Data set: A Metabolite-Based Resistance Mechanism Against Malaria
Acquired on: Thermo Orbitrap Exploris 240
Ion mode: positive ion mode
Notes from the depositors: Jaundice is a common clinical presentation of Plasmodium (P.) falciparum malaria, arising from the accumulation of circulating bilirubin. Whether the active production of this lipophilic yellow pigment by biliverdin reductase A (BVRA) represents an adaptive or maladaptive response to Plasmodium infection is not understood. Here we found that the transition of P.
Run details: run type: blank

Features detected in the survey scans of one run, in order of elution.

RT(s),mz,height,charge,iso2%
403,202.9982,1.3e4,-,-
404,332.9156,2.5e4,-,-
404,332.3173,1.6e4,-,-
404,207.1586,1.2e4,-,-
405,307.8891,1.6e4,-,-
405,211.1436,1.2e4,-,-
405,340.2322,1.2e4,-,-
406,117.1020,3.8e4,-,-
406,139.0498,2.3e4,-,-
406,498.3990,1.2e4,-,-
406,425.2863,1.0e4,-,-
406,327.2007,9.6e3,-,-
407,356.2636,1.2e4,-,-
407,306.8914,1.1e4,-,-
407,446.2586,1.1e4,-,-
407,173.1168,1.0e4,-,-
407,144.0652,9.9e3,-,-
408,296.1697,1.1e4,-,-
409,322.2580,2.0e4,-,-
409,176.9516,1.7e4,-,-
409,216.1702,1.0e4,-,-
409,258.1695,9.9e3,-,-
410,202.0528,2.9e4,-,-
410,195.9930,1.5e4,-,-
410,343.3310,1.0e4,-,-
410,235.1536,9.9e3,-,-
411,707.4895,4.8e4,-,-
411,352.2322,1.5e4,-,-
411,217.1906,1.4e4,-,-
411,155.1063,1.2e4,-,-
411,325.2479,1.1e4,-,-
412,416.3725,1.6e4,-,-
412,289.0340,1.0e4,-,-
412,310.9111,1.0e4,-,-
412,202.9150,1.0e4,-,-
413,122.0994,6.3e4,-,-
413,266.0542,2.4e4,-,-
413,225.0278,2.4e4,-,-
413,139.0498,1.8e4,-,-
413,709.5134,1.7e4,-,-
413,223.2164,1.2e4,-,-
413,75.0921,1.2e4,-,-
413,368.9769,1.2e4,-,-
413,345.1330,1.0e4,-,-
413,408.3311,1.0e4,-,-
413,263.9815,1.0e4,-,-
413,286.2484,1.0e4,-,-
413,652.4096,9.8e3,-,-
413,174.1121,9.8e3,-,-
414,708.4925,2.1e4,-,-
414,248.0074,1.7e4,-,-
414,369.9746,1.5e4,-,-
414,332.3201,1.5e4,-,-
414,247.0097,1.4e4,-,-
414,253.1278,1.2e4,-,-
414,422.3832,1.1e4,-,-
414,226.1216,1.1e4,-,-
414,346.2216,1.1e4,-,-
415,145.1332,2.5e4,-,-
415,318.2267,1.1e4,-,-
415,286.2371,1.0e4,-,-
415,72.0442,9.8e3,-,-
416,708.5100,2.9e4,-,-
416,284.3306,9.8e3,-,-
418,109.0758,1.2e4,-,-
418,342.2114,1.1e4,-,-
418,385.2983,9.8e3,-,-
418,378.3570,1.9e4,-,-
418,203.1386,1.2e4,-,-
420,194.1382,3.4e4,-,-
420,245.1854,1.4e4,-,-
421,176.9536,1.5e4,-,-
421,185.9774,1.3e4,-,-
421,171.1124,1.0e4,-,-
422,497.4231,1.2e4,-,-
422,227.1749,1.1e4,-,-
422,426.2689,1.1e4,-,-
423,272.1852,1.5e4,-,-
423,410.3466,1.3e4,-,-
423,297.2893,1.0e4,-,-
424,121.0837,2.3e4,-,-
424,310.9110,1.1e4,-,-
424,173.1168,9.8e3,-,-
425,316.2112,1.3e4,-,-
425,760.2185,1.2e4,-,-
425,448.3625,1.1e4,-,-
425,234.2211,9.9e3,-,-
426,208.1328,2.4e4,-,-
426,244.9940,1.7e4,-,-
426,255.0076,1.5e4,-,-
426,245.9918,1.4e4,-,-
426,163.1325,9.9e3,-,-
426,129.1383,9.8e3,-,-
426,227.1274,9.7e3,-,-
426,332.8793,9.6e3,-,-
427,121.0896,4.6e4,-,-
427,121.0842,4.6e4,-,-
427,272.2328,3.7e4,-,-
427,121.0908,2.2e4,-,-
427,342.3107,1.9e4,-,-
427,333.3287,1.4e4,-,-
427,186.1961,1.1e4,-,-
427,164.1278,1.0e4,-,-
427,396.3311,1.0e4,-,-
427,174.1121,1.0e4,-,-
427,367.9590,1.0e4,-,-
427,275.1096,9.8e3,-,-
428,375.3041,3.0e4,-,-
428,122.0841,2.8e4,-,-
428,224.0099,2.6e4,-,-
428,331.1176,2.4e4,-,-
428,223.0121,2.3e4,-,-
428,264.0386,1.4e4,-,-
428,389.3196,1.4e4,-,-
428,84.0635,1.3e4,-,-
428,287.0182,1.3e4,-,-
428,541.4492,1.2e4,-,-
428,141.1132,1.1e4,-,-
428,155.1063,1.1e4,-,-
429,123.0913,3.0e4,-,-
429,265.0364,2.9e4,-,-
429,165.0509,1.6e4,-,-
429,307.8914,1.5e4,-,-
429,146.1649,1.3e4,-,-
429,296.2426,1.2e4,-,-
429,430.3630,1.1e4,-,-
429,71.0602,1.1e4,-,-
429,343.3311,1.0e4,-,-
429,98.0598,1.0e4,-,-
429,101.1151,9.7e3,-,-
429,139.0499,2.1e4,-,-
429,200.1640,9.7e3,-,-
431,422.3832,1.4e4,-,-
431,216.1702,1.3e4,-,-
431,211.1436,1.1e4,-,-
432,332.3177,1.8e4,-,-
432,185.9787,1.4e4,-,-
432,368.2190,1.4e4,-,-
432,310.9112,1.1e4,-,-
432,438.3416,1.0e4,-,-
433,101.0707,1.4e4,-,-
433,392.3727,1.3e4,-,-
434,214.1798,9.6e3,-,-
436,502.3472,1.5e4,-,-
436,352.8416,1.3e4,-,-
436,149.9525,9.8e3,-,-
436,280.2630,9.6e3,-,-
437,571.4598,1.4e4,-,-
437,332.8794,1.1e4,-,-
437,470.8107,9.9e3,-,-
437,225.1593,9.6e3,-,-
438,178.1586,1.1e4,-,-
440,288.1570,1.1e4,-,-
440,377.8061,1.1e4,-,-
440,270.1542,9.8e3,-,-
440,199.9877,9.8e3,-,-
440,101.1152,9.6e3,-,-
440,73.0759,3.4e4,-,-
440,127.1227,1.5e4,-,-
441,112.0503,9.8e3,-,-
443,182.9847,1.2e4,-,-
443,386.8371,9.7e3,-,-
444,74.0975,3.9e4,-,-
444,227.1273,1.1e4,-,-
445,494.8107,2.3e4,-,-
445,351.8432,1.7e4,-,-
445,158.1172,1.0e4,-,-
446,362.8695,1.2e4,-,-
446,375.8791,1.1e4,-,-
447,297.8634,2.1e4,-,-
447,158.9629,1.1e4,-,-
447,257.1354,1.0e4,-,-
448,388.8327,1.2e4,-,-
448,325.2478,1.1e4,-,-
448,62.0599,1.0e4,-,-
449,229.1541,2.3e4,-,-
449,178.0351,1.1e4,-,-
449,455.8223,1.1e4,-,-
449,186.1961,1.0e4,-,-
450,241.1835,1.2e4,-,-
450,204.0870,1.1e4,-,-
450,297.2894,1.1e4,-,-
450,308.8893,1.1e4,-,-
450,197.1281,9.8e3,-,-
451,284.2062,6.6e4,-,-
451,185.1280,1.2e4,-,-
451,447.3423,1.1e4,-,-
451,240.9023,1.0e4,-,-
451,302.9768,1.2e4,-,-
451,227.1750,1.2e4,-,-
451,316.2113,1.1e4,-,-
451,187.1073,1.1e4,-,-
451,65.0190,9.6e3,-,-
452,187.0975,6.2e4,-,-
452,232.0647,4.1e4,-,-
452,142.0955,3.5e4,-,-
452,290.0261,2.9e4,-,-
452,313.0057,2.6e4,-,-
452,332.3203,1.7e4,-,-
452,241.1541,1.3e4,-,-
452,389.3196,1.2e4,-,-
452,380.9929,1.0e4,-,-
452,182.0808,1.0e4,-,-
453,312.0078,1.9e4,-,-
453,291.0238,1.8e4,-,-
453,296.2578,1.1e4,-,-
453,370.9641,1.1e4,-,-
453,216.1702,1.0e4,-,-
454,248.0386,2.1e4,-,-
454,524.3601,1.1e4,-,-
455,222.1120,2.1e4,-,-
455,196.1539,1.4e4,-,-
457,240.1801,7.2e4,-,-
457,497.4233,1.2e4,-,-
458,141.1132,1.1e4,-,-
458,183.1681,9.8e3,-,-
459,389.2569,1.2e4,-,-
459,157.1696,1.1e4,-,-
459,163.1326,9.6e3,-,-
460,207.1587,1.0e4,-,-
462,226.9511,2.3e4,-,-
462,254.2667,1.2e4,-,-
463,232.8962,1.6e4,-,-
463,285.2095,9.7e3,-,-
463,312.8392,1.3e4,-,-
463,324.2374,1.3e4,-,-
463,312.2375,1.0e4,-,-
464,103.0864,1.2e4,-,-
464,324.8635,9.9e3,-,-
465,177.1132,1.1e4,-,-
466,400.3049,1.2e4,-,-
466,440.3573,1.1e4,-,-
466,390.8554,1.0e4,-,-
466,454.3729,1.0e4,-,-
467,79.9895,3.9e4,-,-
467,322.8680,2.7e4,-,-
467,210.0886,2.4e4,-,-
467,339.8397,2.4e4,-,-
467,315.1563,2.2e4,-,-
467,112.8955,1.7e4,-,-
467,357.2395,1.6e4,-,-
467,391.8531,1.5e4,-,-
467,409.2707,1.5e4,-,-
467,377.8459,1.4e4,-,-
467,338.8419,1.3e4,-,-
467,160.1805,1.3e4,-,-
467,231.0989,1.2e4,-,-
467,403.8090,1.2e4,-,-
467,289.1406,1.2e4,-,-
467,329.8110,1.1e4,-,-
467,106.9503,9.9e3,-,-
468,368.2191,7.2e4,1,-
468,305.1477,6.0e4,-,-
468,323.8659,4.6e4,-,-
468,146.1649,4.3e4,-,-
468,189.0520,4.1e4,-,-
468,321.1304,2.5e4,-,-
468,242.9250,2.3e4,-,-
468,266.1512,2.2e4,-,-
468,254.8808,2.0e4,-,-
468,258.8989,1.8e4,-,-
468,122.9242,1.5e4,-,-
468,365.1565,1.4e4,-,-
468,270.8547,1.3e4,-,-
469,313.8371,2.2e4,-,-
469,185.9775,1.5e4,-,-
469,352.2453,1.3e4,-,-
469,471.7961,1.1e4,-,-
471,325.8807,1.1e4,-,-
471,195.1100,1.1e4,-,-
472,119.1176,1.7e4,-,-
473,297.2894,9.7e3,-,-
474,296.8654,1.5e4,-,-
474,142.0972,1.3e4,-,-
474,309.9135,1.3e4,-,-
474,276.1953,1.2e4,-,-
474,146.1537,9.6e3,-,-
474,162.1122,2.3e4,-,-
474,387.8350,2.1e4,-,-
474,202.9983,1.4e4,-,-
474,192.1590,1.3e4,-,-
474,436.3987,1.2e4,-,-
474,652.4101,1.0e4,-,-
474,601.4700,9.9e3,-,-
474,386.8373,9.7e3,-,-
475,195.9931,1.8e4,-,-
475,293.8845,1.3e4,-,-
475,149.9525,1.2e4,-,-
475,182.9848,1.1e4,-,-
475,186.1961,1.0e4,-,-
475,201.1094,1.0e4,-,-
477,129.1384,1.1e4,-,-
477,137.1071,1.1e4,-,-
477,143.0813,9.8e3,-,-
478,307.8923,3.5e4,-,-
478,497.4233,1.0e4,-,-
478,158.9635,1.0e4,-,-
479,158.1173,1.1e4,-,-
479,832.2385,1.1e4,-,-
480,133.1050,2.3e4,-,-
480,410.3469,1.0e4,-,-
481,306.8943,2.4e4,-,-
481,350.8454,1.7e4,-,-
481,163.9647,1.2e4,-,-
481,340.2322,1.1e4,-,-
481,541.4495,1.0e4,-,-
482,212.2117,1.3e4,-,-
482,144.0653,1.2e4,-,-
483,308.8894,1.3e4,-,-
483,308.9156,9.7e3,-,-
484,185.9884,6.3e4,-,-
484,332.3431,1.4e4,-,-
484,72.0442,1.0e4,-,-
484,183.1682,1.0e4,-,-
484,225.1593,9.6e3,-,-
485,169.0968,1.4e4,-,-
485,100.9667,1.3e4,-,-
485,360.8743,3.3e4,-,-
485,306.8937,2.3e4,-,-
485,455.8223,1.3e4,-,-
485,168.1573,1.0e4,-,-
486,188.9781,6.4e4,-,-
486,212.9439,4.7e4,-,-
486,228.0071,3.5e4,-,-
486,238.9068,2.7e4,-,-
486,171.1125,1.0e4,-,-
487,456.8202,1.2e4,-,-
487,310.2300,1.1e4,-,-
487,365.1566,1.0e4,-,-
487,139.0863,1.0e4,-,-
488,114.1275,1.2e4,-,-
489,142.1224,1.1e4,-,-
489,524.3600,9.9e3,-,-
490,98.0598,1.1e4,-,-
490,218.1495,1.1e4,-,-
490,157.1696,1.0e4,-,-
490,196.1539,9.7e3,-,-
492,162.9807,2.4e4,-,-
492,388.8328,1.5e4,-,-
492,101.1071,1.4e4,-,-
492,309.9134,1.3e4,-,-
492,296.2578,1.3e4,-,-
492,252.1882,1.2e4,-,-
493,310.9113,1.3e4,-,-
493,392.3727,1.2e4,-,-
493,325.8809,1.2e4,-,-
494,101.1152,1.4e4,-,-
494,362.8696,1.3e4,-,-
494,199.9878,1.3e4,-,-
494,389.8306,1.2e4,-,-
494,312.2375,1.0e4,-,-
495,361.8720,3.8e4,-,-
495,112.0503,1.2e4,-,-
495,332.8794,1.0e4,-,-
496,185.9775,1.2e4,-,-
496,341.2428,1.1e4,-,-
496,177.1383,2.0e4,-,-
496,306.8940,1.6e4,-,-
496,389.2571,1.4e4,-,-
496,161.9831,1.3e4,-,-
496,202.9983,1.2e4,-,-
497,103.1227,6.5e4,-,-
497,302.1956,1.2e4,-,-
497,270.1907,1.2e4,-,-
497,73.0840,9.8e3,-,-
498,160.9852,5.6e4,-,-
498,308.2790,1.1e4,-,-
498,367.2682,1.0e4,-,-
499,199.9986,1.4e4,-,-
499,352.8417,1.1e4,-,-
499,174.1121,1.0e4,-,-
499,454.3728,1.0e4,-,-
499,103.0863,9.6e3,-,-
500,273.2532,1.7e4,-,-
500,217.1906,1.3e4,-,-
500,177.1130,1.1e4,-,-
501,375.3210,7.6e4,1,16
501,202.9151,1.7e4,-,-
501,709.5137,1.6e4,-,-
502,176.9535,2.3e4,-,-
502,287.1460,1.6e4,-,-
503,177.9513,4.2e4,-,-
503,187.9309,4.1e4,-,-
503,275.1097,3.3e4,-,-
503,218.9778,3.2e4,-,-
503,380.7143,2.4e4,-,-
503,381.7125,2.3e4,-,-
503,285.7478,2.3e4,-,-
503,379.7156,2.2e4,-,-
503,284.7499,1.9e4,-,-
503,224.1277,1.8e4,-,-
503,364.7803,1.8e4,-,-
503,333.1149,1.7e4,-,-
503,230.9544,1.7e4,-,-
503,382.7110,1.7e4,-,-
503,233.1855,1.4e4,-,-
503,363.7821,1.3e4,-,-
503,227.7894,1.1e4,-,-
503,286.7463,1.1e4,-,-
503,362.7835,1.0e4,-,-
